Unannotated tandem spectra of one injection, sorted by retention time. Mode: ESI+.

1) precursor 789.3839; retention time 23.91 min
mz;I
320.209;49
417.250;21
423.180;94
465.000;10
533.030;31
535.585;68
559.504;53
600.889;100
611.369;26
669.667;60
673.541;61
678.873;59
707.192;30
743.234;60

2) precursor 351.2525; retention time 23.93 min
mz;I
148.996;5
161.042;26
163.176;6
165.089;3
170.935;6
173.004;7
175.063;15
185.166;5
189.143;3
217.210;7
231.073;11
241.126;49
259.194;100
261.193;4
277.201;11
309.203;4
315.334;4
333.161;75

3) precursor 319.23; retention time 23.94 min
mz;I
157.062;4
169.045;3
185.080;8
186.938;8
189.119;5
203.122;5
205.069;12
213.167;6
241.109;9
245.157;3
253.093;4
255.313;4
265.238;7
273.167;13
278.077;3
283.166;24
291.118;4
301.136;100

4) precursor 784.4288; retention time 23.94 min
mz;I
371.367;22
389.306;50
451.204;26
489.495;46
515.544;11
523.621;14
582.955;18
605.679;39
634.505;34
697.417;9
711.376;14
733.252;24
738.780;16
740.242;56
740.805;46
749.033;16
752.991;32
767.404;100

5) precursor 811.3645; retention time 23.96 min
mz;I
354.848;2
593.458;22
615.119;2
691.379;100
713.280;14
731.356;6
783.326;3

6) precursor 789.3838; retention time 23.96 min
mz;I
318.167;4
457.241;65
491.280;28
521.100;37
522.051;39
562.535;21
566.201;23
604.309;46
639.277;29
645.363;16
653.381;13
654.000;6
662.299;64
679.089;22
682.574;27
733.048;13
753.950;13
771.686;100

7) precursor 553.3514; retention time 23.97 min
mz;I
209.134;17
281.284;13
287.053;9
288.166;8
337.737;8
343.426;8
345.407;10
373.251;12
429.242;12
437.070;10
453.132;12
463.323;12
493.532;33
507.118;15
511.130;9
516.872;9
517.458;30
535.204;100

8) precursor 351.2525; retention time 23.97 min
mz;I
147.026;12
159.028;7
161.137;29
162.076;20
163.110;8
175.093;13
185.119;8
231.142;17
232.073;8
241.115;39
242.177;49
259.146;64
260.238;100
278.155;10
311.049;7
333.355;29
334.272;66
335.022;12

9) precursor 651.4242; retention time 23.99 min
mz;I
299.354;36
317.186;17
385.199;11
491.359;11
545.218;26
551.749;13
559.820;20
561.284;19
564.656;12
591.309;16
605.655;19
606.348;15
607.340;12
615.654;25
619.304;14
621.696;17
633.250;100
644.545;16

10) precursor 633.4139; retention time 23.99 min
mz;I
281.229;22
299.043;27
317.252;21
323.196;12
405.363;26
427.423;15
435.296;25
445.498;18
457.691;15
487.276;11
523.841;16
573.413;37
579.399;11
591.863;12
592.825;14
597.436;36
604.495;17
615.349;100

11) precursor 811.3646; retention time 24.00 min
mz;I
325.120;1
433.126;2
472.047;1
486.360;1
492.434;3
529.424;3
593.379;9
594.311;16
616.662;6
617.257;3
626.335;2
632.169;1
652.054;5
682.140;5
691.798;1
692.469;100
714.328;8
747.917;2

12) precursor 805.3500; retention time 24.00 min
mz;I
454.867;4
505.615;3
577.031;2
597.083;4
609.025;2
609.603;8
635.712;1
638.200;6
707.306;95
725.351;100
732.290;1
748.527;2
758.621;3
767.261;3
769.127;7
776.527;2
786.504;4

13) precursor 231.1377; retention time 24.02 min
mz;I
118.951;15
135.158;9
144.861;12
147.128;16
149.169;14
157.023;13
158.942;10
171.015;35
172.869;8
175.046;23
185.100;60
187.000;13
189.050;37
190.103;7
195.086;8
203.084;70
213.141;100
231.141;66

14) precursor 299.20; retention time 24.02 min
mz;I
155.136;6
156.881;7
171.114;13
183.027;8
185.192;7
197.076;13
199.039;11
209.007;6
221.102;7
225.015;6
229.056;13
237.197;6
239.289;12
253.150;28
257.061;8
263.207;35
271.256;7
281.147;100

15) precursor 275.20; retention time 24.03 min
mz;I
133.006;16
146.837;15
159.111;16
167.949;21
168.957;11
171.132;11
173.021;95
183.078;25
191.063;11
193.087;24
201.021;13
215.043;27
216.272;13
233.067;12
239.294;71
247.054;19
257.131;100
260.277;12

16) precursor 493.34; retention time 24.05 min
mz;I
243.968;34
313.220;20
318.366;12
319.080;69
336.714;24
365.097;19
373.200;30
375.344;13
393.417;26
407.246;15
419.215;25
433.056;14
434.424;20
446.914;99
457.079;15
475.248;100
476.771;28
483.825;26

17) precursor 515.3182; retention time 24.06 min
mz;I
203.178;60
259.283;31
327.330;25
355.167;41
380.117;32
401.487;30
417.253;45
425.111;65
434.703;21
441.221;40
453.233;26
463.127;20
469.053;55
487.246;20
497.086;100
497.652;80
498.578;20
506.959;20

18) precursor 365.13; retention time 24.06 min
mz;I
135.072;12
156.953;15
174.855;16
243.128;80
277.141;18
281.343;16
306.181;20
319.296;51
320.377;15
321.253;24
322.276;15
324.332;29
333.196;24
335.221;12
342.131;15
347.166;100
350.246;10
355.311;10

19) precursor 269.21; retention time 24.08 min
mz;I
95.020;1
107.006;11
108.846;1
121.092;1
123.008;1
149.171;1
155.039;54
187.143;1
195.002;2
205.138;2
212.933;2
215.109;3
217.186;1
219.121;3
223.102;2
227.037;2
233.151;3
251.093;100

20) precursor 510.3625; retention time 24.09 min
mz;I
222.906;7
288.987;10
313.254;17
322.079;17
331.180;84
365.447;9
378.279;6
398.231;14
405.280;9
428.330;28
429.018;14
441.201;21
456.962;6
465.226;13
480.348;8
491.741;29
492.336;100
492.951;16

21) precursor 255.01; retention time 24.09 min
mz;I
87.963;100
130.050;16
131.002;5
149.064;4
171.207;6
185.146;5
195.123;5
196.982;5
198.144;5
199.106;5
209.245;11
211.181;10
212.149;5
213.196;16
219.129;5
226.105;5
236.149;8
237.158;42

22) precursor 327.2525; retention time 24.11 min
mz;I
134.891;4
137.066;4
149.189;4
161.037;5
175.082;5
215.030;10
216.149;4
217.122;60
228.128;4
229.156;9
233.052;13
235.157;97
237.147;16
253.017;11
271.025;4
291.191;10
295.240;4
309.200;100

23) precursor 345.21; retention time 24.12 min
mz;I
152.909;6
167.163;8
201.113;5
239.172;7
241.070;7
247.162;5
248.964;7
255.014;6
257.091;9
267.112;8
287.178;15
290.093;5
295.202;30
299.260;5
309.373;6
313.149;100
327.068;88
328.100;7

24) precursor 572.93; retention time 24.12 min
mz;I
316.975;21
317.953;13
318.819;100
346.341;4
359.086;17
394.430;4
411.265;7
411.934;4
472.298;4
497.947;4
513.514;8
515.244;23
523.260;7
534.259;5
537.324;4
543.354;9
554.467;5
555.222;5

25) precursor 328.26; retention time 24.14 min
mz;I
175.092;4
214.989;6
217.234;12
218.123;42
227.905;4
234.218;3
235.223;17
236.163;75
238.143;10
254.194;14
260.003;3
268.258;5
271.189;4
272.266;5
286.269;8
300.304;6
310.196;100
311.237;5

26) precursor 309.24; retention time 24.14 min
mz;I
94.905;16
106.974;19
120.994;21
133.083;15
135.055;19
136.991;10
147.129;25
148.889;10
161.104;29
162.941;10
167.066;9
168.990;11
175.166;17
196.977;11
217.105;100
235.250;83
273.106;17
291.258;65

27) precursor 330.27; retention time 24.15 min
mz;I
116.898;100
117.985;34
192.235;3
207.027;4
212.841;3
232.088;3
242.089;3
257.124;6
261.257;6
270.203;3
270.995;3
272.341;5
287.985;4
289.258;10
295.941;5
312.230;51
313.303;6
321.301;4

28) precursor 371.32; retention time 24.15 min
mz;I
110.955;10
128.916;48
146.876;44
195.197;4
195.853;8
220.221;4
231.089;4
241.059;26
244.030;5
247.201;4
258.947;100
314.888;6
317.005;5
329.061;17
339.057;3
342.951;5
353.302;29
357.132;4

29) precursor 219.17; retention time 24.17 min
mz;I
92.966;3
119.088;4
121.153;5
129.021;2
134.976;21
144.982;10
149.082;8
159.062;5
161.063;13
163.055;100
169.152;3
173.197;2
177.153;21
177.962;5
183.206;6
186.047;3
201.158;25
203.112;78

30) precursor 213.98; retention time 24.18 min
mz;I
88.001;22
88.978;4
94.079;6
95.032;6
119.058;25
157.156;4
157.981;43
168.027;8
171.103;3
172.188;7
172.990;100
182.205;5
185.196;31
186.043;3
193.029;30
195.109;42
196.168;25
197.841;12

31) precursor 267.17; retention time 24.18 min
mz;I
83.060;4
146.998;2
157.121;2
179.128;1
185.050;100
201.015;1
207.256;1
211.018;11
217.090;2
220.976;2
225.075;2
231.178;1
239.127;2
249.051;16
251.972;1

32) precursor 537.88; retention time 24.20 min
mz;I
161.011;8
281.226;8
324.260;12
357.217;11
393.139;17
417.130;15
432.672;11
456.309;9
471.361;18
477.298;29
489.214;9
491.390;11
496.688;12
501.231;36
519.106;28
520.494;23
529.047;100
532.731;21

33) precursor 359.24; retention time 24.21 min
mz;I
172.890;20
216.974;8
250.197;6
251.072;23
263.068;6
264.187;7
277.136;9
280.158;12
289.199;4
291.093;23
299.297;6
317.042;7
317.865;85
319.049;5
326.949;4
340.274;15
341.217;100
344.306;12

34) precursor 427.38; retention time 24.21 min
mz;I
129.086;32
141.046;16
166.894;9
192.993;7
201.159;7
265.837;7
268.844;100
287.005;72
301.083;32
315.054;28
337.155;9
345.398;6
381.195;35
391.124;24
392.358;11
409.137;90
410.103;35
417.728;8

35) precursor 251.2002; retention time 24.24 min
mz;I
117.024;6
119.923;10
136.972;74
138.909;45
151.025;8
155.028;7
163.173;5
167.147;6
177.939;6
185.082;100
193.002;32
195.005;38
208.923;19
210.019;11
215.170;7
223.191;15
233.175;36
236.134;9

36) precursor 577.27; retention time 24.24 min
mz;I
241.130;7
291.046;5
299.175;13
319.068;7
332.843;8
341.363;7
349.258;6
351.082;40
411.168;4
415.439;9
423.395;7
453.722;6
498.973;5
518.301;5
535.841;6
548.760;6
558.358;6
559.192;100

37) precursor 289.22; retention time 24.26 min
mz;I
132.896;8
143.166;7
159.067;9
168.868;9
170.888;10
173.192;32
177.015;14
189.026;16
197.179;9
213.270;10
215.125;22
221.039;9
233.119;9
239.166;77
244.082;8
247.216;9
257.175;100
271.269;31

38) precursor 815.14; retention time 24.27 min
mz;I
694.559;29
754.282;31
768.667;8
778.760;100
781.617;12
796.852;54
797.412;17

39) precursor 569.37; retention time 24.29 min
mz;I
276.945;18
301.033;37
341.318;20
469.271;38
477.229;25
483.338;33
508.252;70
509.298;100
513.391;21
527.952;39
532.387;25
534.037;18
537.460;58
540.944;19
550.694;41
551.432;81
552.238;19
559.663;23

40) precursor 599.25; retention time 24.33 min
mz;I
300.305;3
341.098;18
371.338;5
373.162;37
413.339;4
444.752;8
453.389;4
479.188;4
511.401;9
517.408;3
536.203;3
540.265;7
553.158;7
562.384;31
564.593;5
579.177;3
580.648;12
581.240;100

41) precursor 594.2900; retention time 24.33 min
mz;I
270.999;14
311.952;8
321.262;9
331.217;21
365.201;13
399.204;9
512.347;20
513.579;9
514.948;8
523.311;21
535.461;51
537.562;14
538.100;19
559.225;100
575.618;27
576.826;17
584.755;10
585.396;12

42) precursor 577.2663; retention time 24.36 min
mz;I
313.231;5
334.053;8
351.136;18
352.324;28
413.731;6
441.337;8
457.424;6
497.182;5
507.112;6
515.540;6
525.203;8
531.462;7
533.020;14
546.529;9
550.024;15
559.351;49
560.267;100
568.809;12

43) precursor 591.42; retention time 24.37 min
mz;I
232.063;21
267.293;16
291.197;12
301.979;14
377.769;16
425.224;34
442.727;15
465.672;14
474.277;29
510.407;20
531.455;29
532.781;44
545.302;16
556.671;43
562.439;52
563.074;66
572.850;100
573.524;27

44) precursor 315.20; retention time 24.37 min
mz;I
167.081;10
175.195;9
186.971;32
203.000;7
204.866;11
223.237;15
233.053;11
241.068;74
251.162;8
255.095;28
258.928;11
269.071;27
273.023;17
273.780;18
279.110;11
286.100;11
297.248;100
298.359;10

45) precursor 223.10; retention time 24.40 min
mz;I
80.949;5
95.081;3
137.087;5
139.169;4
164.096;3
165.001;4
172.183;2
176.949;100
178.850;3
180.131;7
180.972;4
181.973;5
185.127;3
195.078;7
205.028;21
207.015;10
208.241;4
210.840;3

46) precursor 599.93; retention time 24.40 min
mz;I
231.199;9
290.999;17
307.065;9
341.244;28
373.151;77
374.353;22
398.091;8
427.307;10
431.063;8
437.176;17
512.400;16
540.470;8
543.223;16
560.974;15
563.195;12
580.765;24
581.328;100
582.279;44

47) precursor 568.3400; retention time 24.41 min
mz;I
184.007;100
205.011;8
227.183;7
265.035;7
300.912;16
321.262;7
373.147;12
381.030;20
399.250;6
450.173;35
452.839;7
473.371;16
492.301;11
508.278;9
509.262;16
510.169;7
549.378;24
550.287;98

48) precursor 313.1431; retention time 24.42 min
mz;I
90.953;12
148.939;35
169.150;1
197.014;1
199.190;2
204.895;100
211.014;3
217.130;1
243.129;3
271.279;3
272.049;2
281.163;2
283.161;2
284.919;1
295.211;9
296.268;2
298.360;3
303.799;3

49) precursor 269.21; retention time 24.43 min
mz;I
79.015;2
106.919;17
109.139;2
149.133;2
154.980;63
163.015;1
185.056;1
186.145;3
193.167;2
197.041;2
213.007;3
223.252;1
227.266;2
227.956;2
233.171;4
236.985;4
239.191;1
251.065;100

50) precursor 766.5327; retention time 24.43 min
mz;I
247.118;4
279.203;2
317.169;4
343.339;10
345.135;16
425.108;3
440.992;6
532.647;10
635.704;6
650.500;5
661.533;6
703.458;2
705.225;7
706.470;8
720.199;6
730.308;6
749.472;100

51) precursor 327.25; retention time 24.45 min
mz;I
143.065;4
151.001;4
165.131;6
214.867;24
215.970;6
217.201;23
227.218;4
229.068;16
233.080;38
233.844;5
245.052;4
248.927;8
251.122;5
253.308;8
265.082;4
271.141;6
309.235;100
310.364;5

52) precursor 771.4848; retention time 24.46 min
mz;I
359.367;18
375.204;16
391.235;19
419.377;36
436.477;18
455.206;20
463.358;14
479.463;46
507.265;32
566.497;42
671.089;19
672.556;47
685.585;100
711.488;16
717.912;14
727.495;39
735.990;15
743.408;34

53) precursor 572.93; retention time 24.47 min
mz;I
190.937;3
235.268;4
316.888;32
318.111;12
318.930;100
338.405;3
370.014;2
408.929;6
416.451;5
432.255;4
476.489;7
478.071;4
519.069;2
526.504;3
537.330;3
538.669;4
554.178;4
554.995;9

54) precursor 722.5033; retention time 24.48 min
mz;I
279.343;5
291.213;7
352.411;5
352.995;5
422.923;4
454.989;4
470.179;4
511.391;4
539.668;8
544.265;4
573.090;5
581.493;3
640.395;5
651.601;4
661.103;13
683.820;5
704.257;5
705.242;100

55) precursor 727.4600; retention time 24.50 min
mz;I
271.062;9
315.173;7
344.854;11
435.341;11
463.450;16
558.808;11
577.452;9
590.553;14
601.317;30
615.195;7
641.510;100
645.207;12
646.428;11
647.546;14
658.949;33
667.475;21
695.263;9
709.192;36

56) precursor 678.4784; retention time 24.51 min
mz;I
221.147;8
291.035;6
335.234;9
347.148;6
352.935;9
381.138;5
393.411;8
422.929;3
466.725;3
535.075;5
561.230;4
617.359;8
618.654;3
642.344;4
644.148;7
659.552;14
660.443;11
661.183;100

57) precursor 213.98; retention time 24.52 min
mz;I
80.894;4
87.981;3
89.092;3
119.035;9
120.978;2
130.828;5
140.989;2
153.069;7
157.858;9
162.928;4
171.975;4
172.834;100
178.076;3
185.070;15
186.016;6
195.042;10
196.164;19
197.034;10

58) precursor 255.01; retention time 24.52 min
mz;I
80.973;10
87.917;100
95.070;15
107.049;13
109.001;10
130.082;30
135.026;7
137.033;7
149.095;9
171.109;8
196.949;10
199.237;6
200.131;9
212.081;8
213.126;15
219.141;10
236.229;7
237.094;57

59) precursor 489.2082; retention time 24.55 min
mz;I
153.975;4
155.044;15
225.048;100
225.994;17
311.223;4
319.335;6
349.270;7
368.701;3
395.154;75
396.319;9
402.405;3
410.228;3
416.974;9
418.493;6
421.085;6
422.086;4
470.571;5
471.148;26

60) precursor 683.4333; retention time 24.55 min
mz;I
271.130;7
287.140;10
331.054;8
337.273;10
418.997;27
435.207;10
463.225;11
557.404;24
565.018;8
578.845;6
596.642;6
597.359;100
598.438;22
600.473;6
610.831;10
637.508;8
647.392;21
664.866;5

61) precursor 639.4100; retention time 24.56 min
mz;I
244.013;8
287.064;12
303.299;6
308.314;8
315.215;9
375.332;19
391.164;15
467.308;14
494.146;7
500.247;9
513.058;24
519.082;16
553.276;100
554.271;6
579.359;52
580.280;11
608.453;11
621.153;18

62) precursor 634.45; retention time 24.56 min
mz;I
265.319;3
291.245;5
309.213;2
312.915;3
331.409;2
335.406;3
456.147;3
480.755;3
491.299;5
522.654;3
529.284;6
536.486;3
556.729;3
573.385;12
574.420;3
598.354;2
616.176;4
617.184;100

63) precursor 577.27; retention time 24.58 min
mz;I
231.091;4
241.101;12
259.126;14
269.290;4
333.179;6
351.195;41
472.082;3
475.322;4
489.896;4
496.176;3
505.358;3
517.232;6
531.117;4
531.817;6
540.393;22
540.979;5
541.923;3
559.159;100

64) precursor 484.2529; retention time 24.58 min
mz;I
225.250;10
284.104;1
299.088;1
306.040;5
307.114;1
341.161;1
384.362;1
395.140;100
435.522;1
439.212;3
442.443;1
448.377;1
459.273;2
465.320;3
466.035;3
466.824;72

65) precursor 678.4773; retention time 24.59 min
mz;I
254.919;3
291.190;9
317.134;2
321.303;5
334.999;4
361.321;3
378.990;2
397.399;4
425.102;2
572.905;3
599.568;6
619.352;4
621.189;20
636.234;3
643.086;7
643.878;5
661.188;100
662.174;53

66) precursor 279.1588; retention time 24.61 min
mz;I
149.105;42
149.862;27
168.019;4
177.060;2
202.128;13
205.865;100
210.237;2
220.190;3
222.188;2
223.121;4
223.885;4
237.257;3
238.199;4
245.078;2
247.052;3
252.060;3
263.075;6
265.257;4

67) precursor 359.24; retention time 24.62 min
mz;I
153.202;7
171.119;7
251.164;36
251.926;17
259.061;9
276.258;12
276.912;13
278.049;31
281.161;23
290.834;9
293.990;7
295.264;9
299.082;10
317.946;74
319.021;16
321.989;7
341.164;100
342.129;21

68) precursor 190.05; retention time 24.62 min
mz;I
106.049;1
143.157;2
145.099;1
148.963;100
162.033;6
169.031;2
172.967;15
177.832;2

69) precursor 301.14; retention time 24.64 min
mz;I
135.066;11
158.930;10
165.991;17
173.144;13
187.147;9
199.073;17
210.143;8
222.988;14
236.832;9
241.222;26
242.230;10
245.138;15
255.213;37
258.995;8
265.272;23
272.919;11
282.228;9
283.186;100

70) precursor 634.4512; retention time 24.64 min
mz;I
265.188;4
299.894;4
336.159;3
357.223;4
381.344;5
382.281;11
491.243;4
516.212;4
520.105;4
548.386;4
575.297;8
589.533;5
598.203;4
599.069;4
600.040;7
608.431;4
617.114;21
618.200;100

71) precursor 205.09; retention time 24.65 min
mz;I
88.901;2
121.039;3
122.115;4
135.052;2
148.938;100
160.984;2
162.926;6
163.890;20
169.049;2
177.154;2
187.125;10

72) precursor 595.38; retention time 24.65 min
mz;I
259.094;6
315.180;13
331.295;22
347.088;10
369.155;7
469.342;23
479.814;6
509.261;100
510.254;38
512.389;13
514.375;11
527.263;6
535.395;6
560.170;37
576.644;10
577.310;14
577.878;7
578.415;10

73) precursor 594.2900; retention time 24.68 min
mz;I
199.049;7
227.193;7
243.179;7
311.250;7
331.397;16
351.044;23
375.408;8
431.341;6
459.020;6
460.323;8
469.387;37
509.401;100
536.291;8
537.678;10
559.143;61
575.472;12
576.358;26
577.193;16

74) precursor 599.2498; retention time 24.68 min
mz;I
249.135;4
270.117;2
373.165;52
415.245;3
428.943;5
449.344;2
454.888;3
471.220;3
553.326;4
562.456;5
569.280;10
569.990;14
570.745;4
575.165;4
580.703;15
581.203;100
582.564;6
589.450;2

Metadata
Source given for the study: sea water
Mass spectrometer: TSQ Vantage (Thermo Scientific)
Material: surface seawater
Setting: coastal bay, surface water
Method: reverse phase LC, TSQ Vantage SRM, ESI
Study: MetaboLights MTBLS293 - GNPS Metabolites from surface seawater collected in Narragansett Bay
